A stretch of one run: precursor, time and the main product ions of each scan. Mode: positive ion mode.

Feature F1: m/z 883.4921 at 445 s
93.066 : 89 | 147.120 : 74 | 161.129 : 64 | 171.119 : 69 | 207.138 : 305 | 208.144 : 64 | 261.222 : 53 | 281.173 : 549 | 283.013 : 53 | 335.257 : 999 | 336.258 : 143 | 416.361 : 51 | 541.389 : 724 | 542.391 : 190

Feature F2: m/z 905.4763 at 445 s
295.198 : 44 | 627.260 : 54 | 681.346 : 66 | 682.350 : 92 | 905.488 : 999

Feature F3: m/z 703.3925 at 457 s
139.110 : 36 | 184.073 : 155 | 235.130 : 65 | 307.225 : 75 | 453.210 : 116 | 466.904 : 41 | 469.280 : 39 | 491.262 : 236 | 492.265 : 133 | 607.258 : 35 | 622.011 : 43 | 641.287 : 34 | 703.400 : 999

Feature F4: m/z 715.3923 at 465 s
93.068 : 126 | 101.020 : 69 | 105.110 : 73 | 215.179 : 77 | 247.136 : 98 | 263.122 : 86 | 307.233 : 91 | 309.154 : 74 | 465.210 : 208 | 466.219 : 77 | 491.261 : 999 | 492.259 : 275 | 493.269 : 88 | 553.335 : 85

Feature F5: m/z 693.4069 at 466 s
93.069 : 94 | 121.100 : 94 | 133.099 : 118 | 147.117 : 217 | 171.115 : 249 | 189.125 : 171 | 207.138 : 186 | 281.175 : 516 | 307.227 : 999 | 308.226 : 254 | 513.359 : 519 | 514.362 : 193 | 519.291 : 90 | 691.405 : 260

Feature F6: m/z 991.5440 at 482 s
153.095 : 48 | 681.355 : 86 | 991.557 : 999

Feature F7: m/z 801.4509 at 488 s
184.957 : 269 | 217.118 : 290 | 243.019 : 331 | 255.068 : 246 | 271.045 : 246 | 313.099 : 287 | 333.199 : 246 | 335.163 : 481 | 409.202 : 391 | 411.205 : 999 | 491.260 : 807 | 492.261 : 502 | 541.388 : 365 | 551.290 : 360

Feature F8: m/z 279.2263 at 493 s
81.068 : 237 | 91.054 : 181 | 93.070 : 175 | 95.084 : 999 | 96.089 : 151 | 105.069 : 199 | 107.084 : 171 | 109.100 : 625 | 119.084 : 177 | 121.101 : 112 | 123.116 : 236 | 145.100 : 123 | 147.117 : 106 | 187.147 : 109

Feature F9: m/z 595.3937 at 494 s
317.178 : 999 | 318.183 : 234 | 335.189 : 952 | 336.192 : 196

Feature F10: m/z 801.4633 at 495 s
278.952 : 19 | 307.228 : 38 | 333.195 : 65 | 334.199 : 19 | 335.265 : 25 | 363.206 : 29 | 491.262 : 238 | 492.264 : 35 | 519.255 : 42 | 520.266 : 61 | 551.279 : 75 | 552.279 : 21 | 801.475 : 999

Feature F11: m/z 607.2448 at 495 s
135.115 : 67 | 227.058 : 50 | 328.110 : 62 | 333.147 : 58 | 336.196 : 55 | 491.210 : 50 | 519.241 : 183 | 520.249 : 63 | 547.229 : 189 | 548.240 : 81 | 579.266 : 308 | 580.235 : 56 | 580.276 : 61 | 607.253 : 999

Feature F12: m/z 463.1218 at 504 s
167.056 : 70 | 207.032 : 165 | 223.064 : 477 | 224.061 : 117 | 225.042 : 999 | 226.044 : 225 | 227.033 : 137 | 281.054 : 215 | 283.034 : 99 | 285.011 : 164 | 299.062 : 942 | 300.062 : 334 | 301.062 : 112 | 355.074 : 65

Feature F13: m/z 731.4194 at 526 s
111.080 : 55 | 123.044 : 59 | 184.074 : 999 | 185.075 : 68 | 277.180 : 65 | 335.257 : 108 | 453.213 : 176 | 519.288 : 230 | 520.294 : 106 | 521.283 : 56 | 699.306 : 86 | 731.429 : 875

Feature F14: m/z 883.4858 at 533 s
134.097 : 509 | 282.180 : 614 | 283.017 : 577 | 392.131 : 478 | 604.108 : 478 | 627.257 : 999 | 659.378 : 801 | 660.282 : 503 | 721.445 : 776 | 722.458 : 708

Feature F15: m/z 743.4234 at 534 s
97.024 : 47 | 127.037 : 32 | 184.076 : 57 | 247.129 : 30 | 247.174 : 35 | 263.096 : 31 | 265.190 : 29 | 335.261 : 57 | 465.211 : 230 | 519.291 : 359 | 520.295 : 74 | 533.657 : 33 | 643.375 : 39 | 743.434 : 999

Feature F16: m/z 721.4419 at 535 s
105.067 : 81 | 121.098 : 91 | 133.102 : 83 | 147.115 : 216 | 161.131 : 110 | 171.116 : 189 | 189.128 : 125 | 207.136 : 291 | 261.222 : 149 | 281.173 : 524 | 335.257 : 999 | 336.263 : 176 | 541.388 : 538 | 542.392 : 285

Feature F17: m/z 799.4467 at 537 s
107.086 : 62 | 109.061 : 71 | 121.101 : 82 | 184.070 : 108 | 243.077 : 69 | 291.202 : 65 | 307.234 : 109 | 331.187 : 277 | 469.274 : 79 | 491.264 : 999 | 492.263 : 332 | 549.266 : 311 | 550.281 : 155 | 743.438 : 126

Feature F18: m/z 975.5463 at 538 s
147.116 : 818 | 681.351 : 999 | 682.365 : 672

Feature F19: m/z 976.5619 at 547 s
353.272 : 54 | 622.029 : 59 | 681.343 : 132 | 697.332 : 109 | 698.348 : 60 | 974.575 : 78 | 976.566 : 999

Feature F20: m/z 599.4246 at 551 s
157.099 : 65 | 159.116 : 140 | 181.121 : 81 | 199.151 : 68 | 211.146 : 63 | 221.153 : 136 | 233.155 : 67 | 237.159 : 68 | 303.190 : 68 | 319.193 : 286 | 337.203 : 999 | 338.206 : 199 | 355.218 : 90 | 360.219 : 70

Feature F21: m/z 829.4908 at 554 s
123.035 : 145 | 184.078 : 178 | 335.257 : 158 | 519.287 : 577 | 551.281 : 382 | 552.285 : 211 | 566.544 : 246 | 567.547 : 187 | 573.489 : 999 | 827.555 : 154

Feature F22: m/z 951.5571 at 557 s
105.069 : 56 | 145.100 : 77 | 201.151 : 49 | 207.137 : 55 | 219.173 : 982 | 220.175 : 179 | 275.199 : 335 | 276.207 : 69 | 314.281 : 56 | 335.258 : 999 | 336.264 : 169 | 349.235 : 180 | 609.456 : 749 | 610.451 : 243

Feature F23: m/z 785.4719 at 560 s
184.073 : 999 | 185.075 : 62 | 491.262 : 77 | 785.480 : 490

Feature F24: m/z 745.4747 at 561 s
107.085 : 132 | 121.100 : 150 | 131.086 : 191 | 147.116 : 237 | 161.130 : 269 | 185.132 : 157 | 241.196 : 205 | 259.205 : 606 | 260.208 : 133 | 307.225 : 999 | 308.225 : 159 | 333.240 : 358 | 583.437 : 618 | 584.440 : 335

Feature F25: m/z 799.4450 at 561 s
184.070 : 555 | 303.158 : 377 | 475.315 : 382 | 519.299 : 999 | 520.303 : 386 | 521.239 : 502

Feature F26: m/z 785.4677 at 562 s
184.072 : 999 | 243.083 : 45 | 307.227 : 80 | 317.207 : 50 | 335.255 : 52 | 491.261 : 464 | 492.265 : 112 | 535.285 : 181 | 536.303 : 47

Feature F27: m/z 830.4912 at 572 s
107.080 : 160 | 184.074 : 478 | 193.123 : 194 | 313.278 : 274 | 333.211 : 291 | 453.207 : 157 | 507.400 : 301 | 519.296 : 834 | 520.292 : 202 | 551.287 : 999 | 552.290 : 376 | 573.489 : 867 | 705.404 : 180 | 827.492 : 169

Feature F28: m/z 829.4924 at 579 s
135.118 : 238 | 184.076 : 348 | 195.141 : 231 | 313.272 : 227 | 413.210 : 390 | 507.408 : 271 | 519.293 : 660 | 520.254 : 181 | 520.296 : 198 | 551.287 : 999 | 566.547 : 348 | 573.487 : 475 | 826.470 : 313 | 827.487 : 302

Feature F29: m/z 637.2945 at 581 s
147.115 : 67 | 239.050 : 69 | 295.106 : 53 | 337.024 : 443 | 393.089 : 483 | 469.124 : 105 | 479.249 : 47 | 480.238 : 44 | 525.179 : 518 | 526.187 : 66 | 547.233 : 48 | 552.271 : 162 | 581.241 : 999 | 582.246 : 417

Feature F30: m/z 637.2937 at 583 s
147.116 : 138 | 239.046 : 98 | 337.024 : 477 | 338.024 : 64 | 393.085 : 503 | 394.089 : 88 | 469.117 : 97 | 525.180 : 495 | 526.185 : 145 | 552.270 : 60 | 581.244 : 999 | 582.246 : 349 | 583.247 : 64 | 637.303 : 245

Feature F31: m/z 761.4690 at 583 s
184.073 : 999 | 185.076 : 71 | 219.174 : 120 | 275.200 : 49 | 307.226 : 147 | 581.421 : 40

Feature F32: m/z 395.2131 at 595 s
131.000 : 258 | 148.961 : 280 | 167.036 : 193 | 173.011 : 344 | 174.989 : 877 | 176.987 : 274 | 177.003 : 309 | 181.051 : 228 | 185.009 : 360 | 189.005 : 999 | 191.001 : 359 | 199.025 : 281 | 203.025 : 275 | 209.084 : 200

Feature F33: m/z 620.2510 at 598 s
331.953 : 129 | 351.960 : 91 | 393.970 : 246 | 413.976 : 155 | 415.975 : 146 | 455.988 : 217 | 475.994 : 233 | 477.990 : 414 | 540.006 : 999 | 541.007 : 92 | 558.016 : 337 | 561.249 : 244 | 562.255 : 93 | 593.276 : 85

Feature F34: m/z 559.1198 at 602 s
223.065 : 631 | 225.039 : 999 | 226.057 : 578 | 227.030 : 758 | 282.014 : 608 | 287.009 : 901 | 299.060 : 683 | 301.055 : 871 | 301.212 : 586 | 358.068 : 766 | 557.443 : 593

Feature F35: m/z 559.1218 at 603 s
223.066 : 296 | 224.068 : 555 | 225.042 : 565 | 225.062 : 895 | 226.042 : 999 | 227.034 : 558 | 285.006 : 313 | 287.008 : 955 | 299.064 : 340 | 300.064 : 671 | 301.062 : 464 | 356.076 : 373 | 357.070 : 661 | 358.070 : 506

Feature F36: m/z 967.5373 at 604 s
291.195 : 432 | 659.353 : 618 | 711.323 : 999 | 712.331 : 696 | 827.516 : 500

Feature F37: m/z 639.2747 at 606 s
117.070 : 55 | 253.145 : 57 | 265.110 : 62 | 275.209 : 55 | 465.227 : 215 | 479.243 : 109 | 480.255 : 278 | 565.246 : 999 | 566.247 : 284 | 567.246 : 152 | 580.278 : 158 | 581.271 : 103 | 607.254 : 75 | 637.301 : 88

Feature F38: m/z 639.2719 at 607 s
465.230 : 210 | 466.230 : 91 | 480.256 : 87 | 481.246 : 47 | 503.244 : 117 | 521.256 : 67 | 565.241 : 999 | 566.245 : 385 | 567.250 : 74 | 579.265 : 47 | 580.264 : 161 | 581.264 : 105 | 607.254 : 164 | 608.262 : 51

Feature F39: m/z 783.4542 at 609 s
146.979 : 48 | 184.073 : 999 | 185.075 : 42 | 505.244 : 45 | 519.290 : 43 | 783.461 : 168

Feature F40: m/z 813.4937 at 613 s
184.073 : 999 | 185.075 : 89

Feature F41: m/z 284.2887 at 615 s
95.086 : 333 | 97.102 : 247 | 102.088 : 999 | 105.070 : 245 | 111.080 : 274 | 116.104 : 454 | 121.099 : 291 | 125.091 : 298 | 135.118 : 247 | 186.185 : 414 | 214.216 : 399 | 228.893 : 965 | 233.897 : 456 | 246.900 : 346

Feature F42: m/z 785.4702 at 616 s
184.072 : 999 | 185.074 : 70 | 491.255 : 58 | 785.480 : 183

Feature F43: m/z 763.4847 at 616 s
121.098 : 41 | 147.119 : 42 | 173.129 : 48 | 184.072 : 999 | 185.074 : 219 | 186.079 : 80 | 233.186 : 43 | 307.229 : 240 | 308.227 : 68 | 351.252 : 58 | 583.443 : 42

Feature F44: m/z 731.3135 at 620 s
137.056 : 74 | 169.153 : 77 | 184.073 : 999 | 259.209 : 85 | 262.247 : 73 | 272.258 : 104 | 276.230 : 81 | 548.464 : 69 | 612.295 : 69 | 613.299 : 85 | 614.459 : 68 | 657.316 : 77 | 667.285 : 81 | 699.306 : 125

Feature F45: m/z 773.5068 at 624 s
131.084 : 181 | 147.117 : 173 | 159.116 : 177 | 161.130 : 153 | 184.073 : 290 | 185.132 : 151 | 241.197 : 395 | 259.207 : 695 | 315.232 : 179 | 333.241 : 559 | 335.256 : 999 | 336.263 : 240 | 611.470 : 883 | 612.470 : 432

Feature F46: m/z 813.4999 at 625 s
184.073 : 713 | 185.077 : 85 | 519.295 : 217 | 520.291 : 51 | 535.286 : 98 | 536.291 : 30 | 813.511 : 999

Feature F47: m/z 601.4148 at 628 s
119.082 : 130 | 147.079 : 190 | 159.115 : 126 | 165.091 : 598 | 171.116 : 137 | 181.121 : 198 | 203.143 : 258 | 221.155 : 999 | 247.166 : 165 | 287.199 : 149 | 313.213 : 132 | 325.215 : 155 | 340.239 : 369 | 440.289 : 200

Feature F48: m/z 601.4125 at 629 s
145.101 : 135 | 159.116 : 146 | 165.090 : 504 | 181.121 : 180 | 203.142 : 282 | 207.138 : 136 | 221.153 : 999 | 222.157 : 149 | 247.169 : 163 | 287.200 : 144 | 299.201 : 142 | 340.238 : 253 | 352.238 : 142 | 440.289 : 131

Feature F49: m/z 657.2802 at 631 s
509.253 : 310 | 510.266 : 412 | 511.266 : 461 | 521.252 : 261 | 537.252 : 974 | 538.254 : 877 | 553.281 : 330 | 581.274 : 570 | 597.276 : 995 | 598.272 : 446 | 613.301 : 999 | 614.306 : 452 | 625.266 : 789 | 626.273 : 251

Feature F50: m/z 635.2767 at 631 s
135.115 : 53 | 163.112 : 73 | 473.198 : 63 | 475.206 : 95 | 476.211 : 81 | 487.206 : 58 | 488.215 : 64 | 547.251 : 174 | 548.283 : 75 | 575.263 : 999 | 576.269 : 294 | 577.268 : 84 | 607.287 : 337 | 608.289 : 60

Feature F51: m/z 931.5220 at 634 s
305.978 : 683 | 367.051 : 316 | 598.409 : 512 | 631.180 : 301 | 653.318 : 739 | 654.326 : 579 | 681.329 : 702 | 681.363 : 999 | 682.344 : 739 | 769.463 : 323 | 770.499 : 397

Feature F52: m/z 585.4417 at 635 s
121.099 : 327 | 133.098 : 277 | 147.115 : 324 | 159.116 : 309 | 173.132 : 333 | 175.149 : 337 | 215.180 : 391 | 261.222 : 255 | 307.226 : 479 | 335.257 : 369 | 493.407 : 254 | 558.020 : 350 | 567.436 : 290 | 585.450 : 999

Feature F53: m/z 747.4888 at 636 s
121.101 : 150 | 131.083 : 219 | 133.101 : 176 | 135.116 : 177 | 145.103 : 188 | 147.118 : 253 | 184.072 : 420 | 215.176 : 260 | 259.204 : 196 | 261.221 : 279 | 307.226 : 999 | 335.258 : 448 | 336.257 : 168 | 585.449 : 168

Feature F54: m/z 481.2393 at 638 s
111.122 : 547 | 145.094 : 427 | 163.066 : 413 | 174.990 : 805 | 189.006 : 676 | 190.999 : 626 | 200.988 : 487 | 203.015 : 477 | 215.023 : 423 | 217.027 : 497 | 235.046 : 427 | 275.081 : 552 | 304.123 : 398 | 425.182 : 999

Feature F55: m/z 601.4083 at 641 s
145.101 : 217 | 157.101 : 152 | 159.114 : 233 | 165.091 : 493 | 171.117 : 166 | 181.122 : 145 | 183.117 : 141 | 185.132 : 154 | 197.132 : 159 | 203.143 : 256 | 207.137 : 136 | 221.153 : 999 | 222.155 : 192 | 287.199 : 170

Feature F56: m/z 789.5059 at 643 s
147.116 : 170 | 161.130 : 124 | 184.073 : 999 | 185.076 : 171 | 219.174 : 959 | 220.178 : 267 | 275.200 : 347 | 276.200 : 170 | 335.256 : 933 | 336.260 : 282 | 349.234 : 231 | 609.455 : 330 | 610.454 : 170 | 787.155 : 210

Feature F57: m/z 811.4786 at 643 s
184.073 : 999 | 185.076 : 81

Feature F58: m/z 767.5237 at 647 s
145.105 : 55 | 184.074 : 999 | 185.077 : 59 | 219.174 : 258 | 275.203 : 108 | 276.206 : 78 | 313.243 : 68 | 313.272 : 57 | 335.191 : 42 | 349.243 : 57 | 587.468 : 76 | 588.480 : 52 | 658.570 : 43

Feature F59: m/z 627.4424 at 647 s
219.171 : 131 | 275.198 : 150 | 335.257 : 129 | 542.014 : 117 | 546.254 : 441 | 547.260 : 269 | 565.278 : 109 | 574.258 : 308 | 606.285 : 309 | 607.277 : 190 | 624.037 : 999 | 624.293 : 280 | 625.042 : 242 | 625.292 : 181

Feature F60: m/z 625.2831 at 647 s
477.991 : 67 | 540.006 : 163 | 545.255 : 64 | 558.018 : 48 | 622.029 : 999 | 623.033 : 326

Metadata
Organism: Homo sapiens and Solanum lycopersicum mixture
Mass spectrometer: maXis
Extract: 70/30 methanol/water, SPE Oasis HLB
Serum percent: 50
Material: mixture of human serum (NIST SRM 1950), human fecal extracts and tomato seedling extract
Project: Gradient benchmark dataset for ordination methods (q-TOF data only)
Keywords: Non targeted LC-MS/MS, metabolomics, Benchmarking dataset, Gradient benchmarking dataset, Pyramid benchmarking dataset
